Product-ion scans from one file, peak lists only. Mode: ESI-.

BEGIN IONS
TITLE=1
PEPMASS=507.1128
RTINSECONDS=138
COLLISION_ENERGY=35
331.0637 3
333.0796 100
334.0832 10
345.0807 4
409.0124 2
END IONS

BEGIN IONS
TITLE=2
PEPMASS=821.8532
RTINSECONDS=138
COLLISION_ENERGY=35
775.8450 100
776.8481 13
END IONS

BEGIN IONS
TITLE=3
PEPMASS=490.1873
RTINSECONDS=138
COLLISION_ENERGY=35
282.0048 5
369.1664 100
370.1695 14
385.9860 4
386.8356 3
391.7671 3
392.7779 4
401.9322 8
409.7407 4
445.8675 3
446.9786 3
454.9810 9
471.9860 5
472.8917 3
END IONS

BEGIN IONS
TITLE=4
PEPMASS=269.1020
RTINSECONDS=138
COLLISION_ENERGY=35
137.0465 100
138.0500 6
224.9372 5
253.1052 3
END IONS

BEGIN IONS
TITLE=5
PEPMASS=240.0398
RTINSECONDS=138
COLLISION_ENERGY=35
124.0172 100
168.9041 4
197.1100 5
213.9774 3
223.0918 6
END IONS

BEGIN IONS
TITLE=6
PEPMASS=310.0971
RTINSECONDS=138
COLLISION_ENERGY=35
103.0218 7
128.0349 22
163.0430 30
181.0536 100
182.0572 4
191.0194 5
220.0331 3
237.9460 4
265.0690 4
265.9391 5
265.9753 2
END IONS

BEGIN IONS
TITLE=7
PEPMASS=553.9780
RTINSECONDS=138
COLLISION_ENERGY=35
298.9755 3
342.9654 4
386.9553 100
387.9577 12
END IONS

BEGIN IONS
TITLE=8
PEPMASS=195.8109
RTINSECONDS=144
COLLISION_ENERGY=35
82.9608 7
96.9599 100
110.0245 8
115.0034 4
116.9282 23
129.0190 10
138.0320 4
151.0591 6
151.8872 5
152.0714 4
152.8947 25
160.8418 32
166.9817 7
178.8839 4
END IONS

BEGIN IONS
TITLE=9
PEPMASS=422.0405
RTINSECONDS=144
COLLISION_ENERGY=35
232.8739 21
240.0509 27
247.8384 26
254.8556 12
302.0512 79
303.0285 16
312.8306 21
324.0718 100
325.0109 28
341.7694 20
360.0002 34
361.0439 51
376.7632 81
403.8443 35
END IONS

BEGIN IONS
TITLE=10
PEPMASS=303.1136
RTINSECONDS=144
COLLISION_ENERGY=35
285.0331 100
285.9885 3
286.0013 3
END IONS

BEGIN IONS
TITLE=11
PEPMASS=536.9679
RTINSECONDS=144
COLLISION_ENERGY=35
216.9088 5
254.9812 3
354.8199 3
417.9187 7
418.1092 4
421.0034 3
437.9661 3
438.9981 100
440.0019 16
440.0908 9
457.9112 18
END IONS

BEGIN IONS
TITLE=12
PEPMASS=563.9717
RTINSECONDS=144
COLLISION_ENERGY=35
216.9090 7
238.8906 5
323.0282 3
381.0486 7
444.0211 100
445.0240 12
464.9778 3
465.7634 4
465.9859 5
466.7552 38
467.0908 16
467.1411 6
483.9675 6
491.0911 4
END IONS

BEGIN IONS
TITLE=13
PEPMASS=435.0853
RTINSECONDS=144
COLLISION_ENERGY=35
175.0385 3
255.0029 100
255.0077 29
256.0064 5
259.0341 7
259.0392 2
323.0635 2
355.1186 71
355.1234 21
356.1248 12
389.0413 4
END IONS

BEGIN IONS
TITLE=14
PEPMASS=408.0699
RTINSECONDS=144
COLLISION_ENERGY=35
232.8739 12
247.8385 2
270.1091 19
288.1196 44
289.1229 4
310.1015 13
311.0008 3
318.8744 2
349.9165 2
373.0179 5
390.0583 100
391.0625 9
391.1249 4
END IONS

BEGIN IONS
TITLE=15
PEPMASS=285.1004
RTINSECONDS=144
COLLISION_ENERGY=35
96.0181 5
96.9692 6
128.0473 100
129.0508 4
166.0320 3
182.0631 10
226.0571 13
241.1058 3
241.9969 5
END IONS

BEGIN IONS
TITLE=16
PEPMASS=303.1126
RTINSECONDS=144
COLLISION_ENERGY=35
285.0995 100
286.1035 9
END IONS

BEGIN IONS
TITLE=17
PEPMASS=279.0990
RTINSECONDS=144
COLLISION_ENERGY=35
85.0375 10
95.0228 4
101.0339 9
103.0497 11
113.0350 42
131.0473 15
157.0291 5
163.0402 5
175.0414 15
193.0535 100
194.0572 4
217.0802 3
232.8963 4
261.0738 10
END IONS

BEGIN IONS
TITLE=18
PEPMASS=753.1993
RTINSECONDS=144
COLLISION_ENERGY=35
370.0540 3
462.1002 100
463.1038 9
709.2051 6
END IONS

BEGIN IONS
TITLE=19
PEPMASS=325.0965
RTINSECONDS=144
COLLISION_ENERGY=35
168.0434 100
169.0469 3
174.0571 21
196.0411 16
209.0740 4
224.9006 3
248.0410 12
266.0532 3
307.0838 19
END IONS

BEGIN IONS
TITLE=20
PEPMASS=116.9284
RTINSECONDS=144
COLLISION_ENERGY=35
59.0133 3
71.0495 31
72.0530 12
73.0287 64
73.0650 5
74.0060 11
74.0239 26
98.0317 7
99.0076 16
99.0440 100
END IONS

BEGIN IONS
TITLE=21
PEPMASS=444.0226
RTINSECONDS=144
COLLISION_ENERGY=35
175.0245 5
324.0721 100
325.0756 10
397.9957 5
425.8279 3
END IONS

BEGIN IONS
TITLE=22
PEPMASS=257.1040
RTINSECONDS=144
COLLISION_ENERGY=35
128.0486 13
239.0910 100
240.0950 10
END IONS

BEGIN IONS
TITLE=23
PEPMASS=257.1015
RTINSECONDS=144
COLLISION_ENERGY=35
128.0461 14
239.0885 100
240.0926 10
END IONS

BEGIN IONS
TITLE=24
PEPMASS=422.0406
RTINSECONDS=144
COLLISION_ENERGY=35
181.0363 8
240.0510 7
289.9915 7
301.9895 5
302.0513 21
324.0721 100
325.0116 5
325.0756 11
360.0007 9
361.0444 22
376.7636 14
377.8387 9
386.9313 9
403.8464 14
END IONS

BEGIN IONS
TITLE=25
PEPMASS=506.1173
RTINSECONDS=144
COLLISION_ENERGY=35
181.0363 100
182.0399 4
260.0232 20
310.9386 5
324.0721 12
346.0539 3
419.0299 3
459.9866 78
460.9896 11
461.8233 3
463.0195 8
469.9462 6
471.0221 3
487.9902 8
END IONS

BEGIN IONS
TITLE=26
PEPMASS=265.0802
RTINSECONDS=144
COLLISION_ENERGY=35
111.0171 100
112.0207 6
116.9375 4
164.9091 3
173.0235 31
176.9372 2
221.9698 11
END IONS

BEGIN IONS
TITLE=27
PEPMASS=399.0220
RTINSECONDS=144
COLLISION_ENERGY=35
166.0174 2
232.8740 4
279.0718 100
280.0752 9
301.0537 56
302.0571 5
310.1020 4
381.8977 4
END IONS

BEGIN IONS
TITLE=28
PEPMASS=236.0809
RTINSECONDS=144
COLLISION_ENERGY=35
84.0514 3
101.9487 3
107.0254 71
108.0287 2
128.0455 100
129.0490 4
145.9427 12
192.0865 7
END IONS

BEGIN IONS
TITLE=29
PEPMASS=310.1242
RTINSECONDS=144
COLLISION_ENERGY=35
103.0296 7
128.0450 23
163.0564 30
181.0687 100
182.0725 5
191.0354 4
222.9760 3
237.9671 6
265.9623 5
END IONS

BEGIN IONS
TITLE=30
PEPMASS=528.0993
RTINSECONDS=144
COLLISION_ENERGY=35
166.0129 3
181.0363 100
216.9092 3
282.0052 7
324.0722 7
346.0539 7
430.0518 2
481.9692 20
482.0263 5
482.9747 3
483.9576 2
491.9291 3
END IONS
